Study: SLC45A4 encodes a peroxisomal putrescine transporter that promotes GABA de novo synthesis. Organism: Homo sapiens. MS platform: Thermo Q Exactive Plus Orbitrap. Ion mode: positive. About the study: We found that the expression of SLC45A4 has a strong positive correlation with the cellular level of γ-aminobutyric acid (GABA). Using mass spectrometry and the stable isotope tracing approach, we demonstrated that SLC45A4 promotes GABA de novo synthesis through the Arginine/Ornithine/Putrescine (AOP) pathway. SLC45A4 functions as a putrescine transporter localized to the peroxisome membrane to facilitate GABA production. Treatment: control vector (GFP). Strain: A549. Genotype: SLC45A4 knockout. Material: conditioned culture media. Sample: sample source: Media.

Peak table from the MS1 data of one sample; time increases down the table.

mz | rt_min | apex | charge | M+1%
392.288 | 13.97 | 3.7e4 | - | -
194.147 | 13.98 | 4.9e4 | - | -
150.076 | 13.98 | 4.0e4 | - | -
222.149 | 13.98 | 3.9e4 | - | -
209.078 | 13.98 | 3.7e4 | - | -
207.086 | 13.99 | 3.8e4 | - | -
366.140 | 14.01 | 3.9e4 | - | -
183.113 | 14.01 | 3.8e4 | - | -
193.002 | 14.02 | 7.0e4 | - | -
119.086 | 14.02 | 6.2e4 | - | -
233.100 | 14.04 | 3.8e4 | - | -
213.160 | 14.04 | 4.4e4 | - | -
146.092 | 14.04 | 3.7e4 | - | -
134.118 | 14.05 | 3.8e4 | - | -
160.062 | 14.07 | 4.6e4 | - | -
228.123 | 14.08 | 3.9e4 | - | -
370.244 | 14.09 | 4.4e4 | - | -
262.165 | 14.10 | 3.8e4 | - | -
309.217 | 14.11 | 3.9e4 | - | -
328.145 | 14.11 | 3.8e4 | - | -
151.087 | 14.13 | 3.7e4 | - | -
481.317 | 14.14 | 6.4e4 | - | -
115.095 | 14.15 | 4.6e4 | - | -
318.264 | 14.16 | 4.2e4 | - | -
143.082 | 14.16 | 3.9e4 | - | -
200.201 | 14.17 | 4.2e4 | - | -
105.043 | 14.17 | 4.1e4 | - | -
503.330 | 14.17 | 5.2e4 | - | -
240.131 | 14.19 | 5.0e4 | - | -
198.185 | 14.19 | 4.3e4 | - | -
179.128 | 14.19 | 4.2e4 | - | -
131.082 | 14.19 | 4.1e4 | - | -
240.884 | 14.22 | 4.1e4 | - | -
214.984 | 14.23 | 4.5e4 | - | -
134.118 | 14.23 | 3.9e4 | - | -
266.160 | 14.24 | 3.9e4 | - | -
184.118 | 14.27 | 4.1e4 | - | -
155.107 | 14.28 | 3.7e4 | - | -
178.986 | 14.30 | 4.1e4 | - | -
151.087 | 14.31 | 3.9e4 | - | -
225.110 | 14.32 | 3.7e4 | - | -
227.175 | 14.33 | 4.0e4 | - | -
252.189 | 14.34 | 4.1e4 | - | -
157.050 | 14.36 | 4.4e4 | - | -
163.983 | 14.36 | 3.8e4 | - | -
392.288 | 14.37 | 3.8e4 | - | -
235.154 | 14.37 | 3.7e4 | - | -
179.118 | 14.38 | 3.9e4 | - | -
94.066 | 14.42 | 3.7e4 | - | -
268.176 | 14.44 | 3.9e4 | - | -
371.252 | 14.44 | 4.2e4 | - | -
192.138 | 14.44 | 3.8e4 | - | -
420.279 | 14.46 | 4.6e4 | - | -
154.123 | 14.48 | 3.7e4 | - | -
153.091 | 14.49 | 3.8e4 | - | -
157.083 | 14.53 | 4.0e4 | - | -
414.270 | 14.53 | 3.7e4 | - | -
225.196 | 14.55 | 3.7e4 | - | -
182.139 | 14.55 | 4.6e4 | - | -
222.149 | 14.55 | 4.0e4 | - | -
151.087 | 14.62 | 4.0e4 | - | -
115.123 | 14.63 | 3.8e4 | - | -
178.134 | 14.65 | 4.4e4 | - | -
135.102 | 14.67 | 4.5e4 | - | -
338.108 | 14.70 | 3.9e4 | - | -
84.056 | 14.70 | 4.0e4 | - | -
105.043 | 14.72 | 4.0e4 | - | -
433.284 | 14.75 | 3.8e4 | - | -
302.196 | 14.75 | 3.7e4 | - | -
366.139 | 14.76 | 3.7e4 | - | -
150.076 | 14.79 | 4.2e4 | - | -
392.288 | 14.82 | 3.9e4 | - | -
256.264 | 14.85 | 3.9e4 | - | -
117.066 | 14.85 | 4.5e4 | - | -
175.001 | 14.85 | 3.7e4 | - | -
175.108 | 14.86 | 3.7e4 | - | -
151.087 | 14.88 | 3.8e4 | - | -
205.107 | 14.90 | 4.1e4 | - | -
503.330 | 14.93 | 3.9e4 | - | -
128.107 | 14.94 | 3.8e4 | - | -
174.149 | 14.96 | 4.8e4 | - | -
240.884 | 14.97 | 4.4e4 | - | -
226.165 | 15.04 | 4.1e4 | - | -
163.983 | 15.09 | 4.0e4 | - | -
153.091 | 15.11 | 3.7e4 | - | -
222.170 | 15.13 | 3.8e4 | - | -
244.227 | 15.16 | 4.1e4 | - | -
724.469 | 15.18 | 3.7e4 | - | -
181.134 | 15.19 | 4.0e4 | - | -
215.125 | 15.19 | 3.7e4 | - | -
503.330 | 15.19 | 4.0e4 | - | -
262.982 | 15.20 | 3.8e4 | - | -
371.252 | 15.20 | 3.7e4 | - | -
302.196 | 15.20 | 4.2e4 | - | -
194.139 | 15.20 | 4.1e4 | - | -
392.288 | 15.21 | 3.7e4 | - | -
225.196 | 15.21 | 3.7e4 | - | -
354.264 | 15.25 | 4.1e4 | - | -
177.038 | 15.34 | 5.1e4 | - | -
205.033 | 15.34 | 4.4e4 | - | -
